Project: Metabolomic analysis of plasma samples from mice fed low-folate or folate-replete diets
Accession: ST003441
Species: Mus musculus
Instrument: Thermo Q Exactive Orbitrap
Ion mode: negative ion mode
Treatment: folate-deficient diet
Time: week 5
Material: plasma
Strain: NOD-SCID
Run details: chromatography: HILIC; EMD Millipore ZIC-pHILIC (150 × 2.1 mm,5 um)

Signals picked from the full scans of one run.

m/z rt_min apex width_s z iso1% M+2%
96.009 13.76 3.9e4 82 - - -
356.187 13.76 3.1e4 34 - - -
123.902 13.86 1.4e5 15 - - -
78.959 13.86 4.8e4 64 - - -
328.156 13.88 3.0e4 132 - - -
131.083 13.93 3.0e5 5 - - -
341.193 14.03 1.2e5 19 1 14 -
95.980 14.05 1.7e5 23 - - -
123.902 14.05 1.7e5 44 - - -
125.900 14.05 6.9e4 30 - - -
173.096 14.07 3.4e4 11 - - -
235.079 14.09 2.2e5 27 - - -
341.044 14.09 2.9e4 31 - - -
143.108 14.11 2.4e5 10 - - -
293.064 14.11 9.2e4 22 - - -
213.085 14.11 8.2e4 22 - - -
253.077 14.11 7.4e4 25 - - -
317.025 14.11 3.4e4 30 - - -
385.174 14.11 3.3e4 13 - - -
156.078 14.13 2.0e5 19 1 6 -
301.051 14.13 1.2e5 28 - - -
384.193 14.13 1.1e5 18 1 15 -
347.217 14.13 9.3e4 13 1 19 -
235.122 14.13 3.7e4 215 - - -
251.053 14.13 3.7e4 25 - - -
455.015 14.13 3.1e4 25 - - -
271.082 14.13 3.1e4 13 - - -
319.050 14.13 2.9e4 29 - - -
369.187 14.13 2.8e4 21 - - -
94.984 14.13 2.7e4 22 - - -
391.181 14.15 1.0e5 18 1 16 -
521.328 14.15 9.2e4 12 1 29 -
229.062 14.15 6.6e4 23 - - -
279.069 14.15 5.3e4 25 - - -
565.295 14.15 3.8e4 13 - - -
391.168 14.15 3.2e4 14 - - -
401.189 14.15 2.7e4 18 - - -
379.207 14.17 1.2e5 16 - - -
174.102 14.17 9.7e4 19 - - -
211.061 14.17 6.6e4 24 - - -
295.034 14.17 4.2e4 25 - - -
413.163 14.17 3.4e4 17 - - -
194.034 14.17 2.8e4 23 - - -
138.094 14.19 2.0e5 18 - - -
205.095 14.19 9.4e4 23 - - -
362.149 14.19 5.0e4 28 - - -
173.097 14.19 4.0e4 13 - - -
196.058 14.19 3.1e4 16 - - -
357.225 14.19 2.8e4 11 - - -
187.071 14.21 4.6e4 23 - - -
531.336 14.21 2.7e4 13 - - -
381.204 14.23 4.6e4 155 - - -
182.110 14.23 4.3e4 22 - - -
355.056 14.27 2.8e4 24 - - -
125.900 14.29 4.9e4 5 - - -
221.155 14.29 4.3e4 314 - - -
245.087 14.31 3.3e4 27 - - -
335.027 14.31 2.7e4 28 - - -
887.312 14.43 3.9e4 21 2 84 -
125.900 14.45 5.6e4 13 - - -
128.997 14.57 1.7e5 9 - - -
114.936 14.57 8.3e4 11 - - -
125.900 14.59 6.3e4 19 - - -
134.961 14.59 5.5e4 157 - - -
94.993 14.65 8.2e4 19 - - -
123.902 14.67 1.6e5 7 - - -
236.106 14.67 5.3e4 309 - - -
128.997 14.69 1.7e5 15 - - -
297.918 14.71 3.1e4 203 - - -
114.936 14.77 8.4e4 54 - - -
78.959 14.83 3.5e4 27 - - -
143.108 14.85 2.3e5 19 - - -
358.881 14.85 7.2e4 175 - - -
125.900 14.85 6.6e4 9 - - -
128.997 14.87 1.6e5 12 - - -
420.856 14.98 3.2e4 97 - - -
116.929 15.10 3.1e5 9 - - -
156.955 15.12 6.8e4 201 - - -
117.929 15.14 3.9e4 113 - - -
128.997 15.20 1.7e5 35 - - -
298.914 15.20 1.1e5 196 - - -
116.929 15.24 2.8e5 140 - - -
192.912 15.24 3.1e4 24 - - -
74.994 15.28 5.7e4 250 - - -
114.933 15.28 5.6e4 11 - - -
78.959 15.28 3.4e4 16 - - -
134.920 15.28 3.3e4 10 - - -
280.904 15.42 7.0e4 192 - - -
78.959 15.44 3.8e4 15 - - -
380.863 15.44 3.7e4 168 - - -
809.261 15.46 3.6e4 22 2 67 -
398.874 15.46 3.3e4 185 1 24 -
125.900 15.50 8.0e4 16 - - -
234.933 15.50 3.9e4 199 - - -
152.971 15.58 3.7e4 169 - - -
260.918 15.65 2.7e4 118 - - -
143.108 15.67 2.3e5 22 - - -
78.959 15.73 4.1e4 10 - - -
143.108 15.75 2.3e5 7 - - -
260.874 15.77 2.2e5 18 - - -
